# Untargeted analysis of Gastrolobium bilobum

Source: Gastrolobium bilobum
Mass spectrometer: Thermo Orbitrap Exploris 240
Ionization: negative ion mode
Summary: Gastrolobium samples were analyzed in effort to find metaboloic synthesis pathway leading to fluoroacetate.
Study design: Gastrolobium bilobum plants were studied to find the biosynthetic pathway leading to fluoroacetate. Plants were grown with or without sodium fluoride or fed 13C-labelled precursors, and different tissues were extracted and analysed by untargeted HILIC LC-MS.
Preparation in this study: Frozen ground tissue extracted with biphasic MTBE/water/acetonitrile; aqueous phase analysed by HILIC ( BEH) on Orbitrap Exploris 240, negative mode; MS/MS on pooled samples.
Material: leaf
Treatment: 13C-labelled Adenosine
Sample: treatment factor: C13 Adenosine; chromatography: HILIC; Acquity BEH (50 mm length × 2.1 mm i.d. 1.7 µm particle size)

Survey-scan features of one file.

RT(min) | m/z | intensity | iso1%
2.16 | 174.088 | 2.8e5 | -
2.16 | 286.974 | 2.7e5 | -
2.16 | 337.063 | 1.6e5 | -
2.16 | 332.019 | 1.3e5 | -
2.16 | 344.082 | 9.7e4 | -
2.16 | 453.073 | 5.0e4 | -
2.16 | 347.019 | 5.0e4 | -
2.17 | 315.081 | 4.3e5 | -
2.17 | 357.104 | 4.2e5 | -
2.17 | 355.046 | 3.1e5 | -
2.17 | 214.033 | 2.3e5 | -
2.17 | 102.056 | 1.9e5 | -
2.17 | 360.091 | 1.6e5 | -
2.17 | 366.152 | 1.2e5 | -
2.17 | 231.943 | 1.1e5 | -
2.17 | 245.971 | 1.1e5 | -
2.17 | 237.062 | 2.4e5 | -
2.17 | 383.085 | 1.9e5 | -
2.17 | 231.947 | 1.7e5 | -
2.17 | 215.033 | 1.5e5 | -
2.17 | 236.015 | 9.3e4 | -
2.17 | 131.049 | 7.7e4 | -
2.17 | 414.010 | 6.7e4 | -
2.17 | 359.045 | 6.5e4 | -
2.17 | 311.110 | 1.4e5 | -
2.17 | 431.092 | 7.7e4 | -
2.17 | 196.054 | 5.7e4 | -
2.17 | 242.052 | 9.2e4 | -
2.17 | 358.107 | 5.2e4 | -
2.18 | 180.973 | 5.1e4 | -
2.18 | 267.021 | 1.8e5 | -
2.18 | 289.040 | 7.3e4 | -
2.18 | 240.081 | 8.5e4 | -
2.18 | 413.079 | 4.8e4 | -
2.19 | 273.979 | 2.1e5 | -
2.19 | 68.996 | 1.2e5 | -
2.19 | 399.972 | 6.4e4 | -
2.19 | 335.008 | 5.8e4 | -
2.19 | 126.905 | 5.2e4 | -
2.19 | 345.092 | 2.5e5 | -
2.19 | 269.088 | 7.9e4 | -
2.19 | 461.151 | 2.9e5 | 22
2.19 | 300.920 | 5.4e4 | -
2.19 | 144.924 | 4.6e4 | -
2.19 | 533.172 | 1.7e5 | -
2.19 | 171.006 | 6.1e4 | -
2.19 | 202.073 | 6.0e4 | -
2.20 | 387.114 | 2.0e5 | 25
2.20 | 191.045 | 1.7e5 | -
2.20 | 290.952 | 1.5e5 | -
2.20 | 404.105 | 1.1e5 | -
2.20 | 235.926 | 7.8e4 | -
2.20 | 93.008 | 5.1e5 | -
2.20 | 377.086 | 7.2e4 | -
2.20 | 455.102 | 6.4e4 | -
2.20 | 201.136 | 6.0e4 | -
2.20 | 82.972 | 4.9e4 | -
2.20 | 184.985 | 4.8e4 | -
2.20 | 484.079 | 4.7e4 | -
2.20 | 68.996 | 9.3e4 | -
2.20 | 379.085 | 8.2e4 | -
2.20 | 365.022 | 7.0e4 | -
2.20 | 250.018 | 5.4e4 | -
2.20 | 297.028 | 4.6e4 | -
2.20 | 547.188 | 1.1e5 | -
2.20 | 197.963 | 5.9e4 | -
2.21 | 418.120 | 5.5e4 | -
2.21 | 347.034 | 7.9e4 | -
2.21 | 299.919 | 3.2e5 | -
2.21 | 248.922 | 1.7e5 | -
2.21 | 476.102 | 1.2e5 | -
2.21 | 402.985 | 7.9e4 | -
2.22 | 330.044 | 5.1e5 | 12
2.22 | 390.870 | 3.3e5 | -
2.22 | 202.036 | 2.3e5 | -
2.22 | 158.046 | 2.1e5 | -
2.22 | 356.980 | 1.4e5 | -
2.22 | 231.947 | 1.2e5 | -
2.22 | 68.996 | 1.2e5 | -
2.22 | 218.067 | 8.4e4 | -
2.22 | 227.033 | 5.2e4 | -
2.22 | 221.903 | 4.8e4 | -
2.22 | 525.121 | 5.6e5 | 20
2.22 | 547.103 | 1.6e5 | -
2.22 | 361.982 | 1.6e5 | -
2.22 | 325.052 | 1.2e5 | -
2.22 | 408.881 | 7.3e4 | -
2.22 | 364.942 | 6.3e4 | -
2.22 | 363.876 | 6.2e4 | -
2.22 | 344.979 | 5.9e4 | -
2.22 | 192.023 | 5.2e4 | -
2.22 | 360.034 | 5.2e4 | -
2.22 | 420.013 | 4.8e4 | -
2.22 | 146.035 | 4.8e4 | -
2.22 | 336.946 | 4.5e4 | -
2.22 | 231.944 | 8.9e4 | -
2.22 | 429.969 | 8.3e4 | -
2.22 | 398.032 | 7.1e4 | -
2.22 | 292.006 | 6.4e4 | -
2.22 | 190.888 | 6.2e4 | -
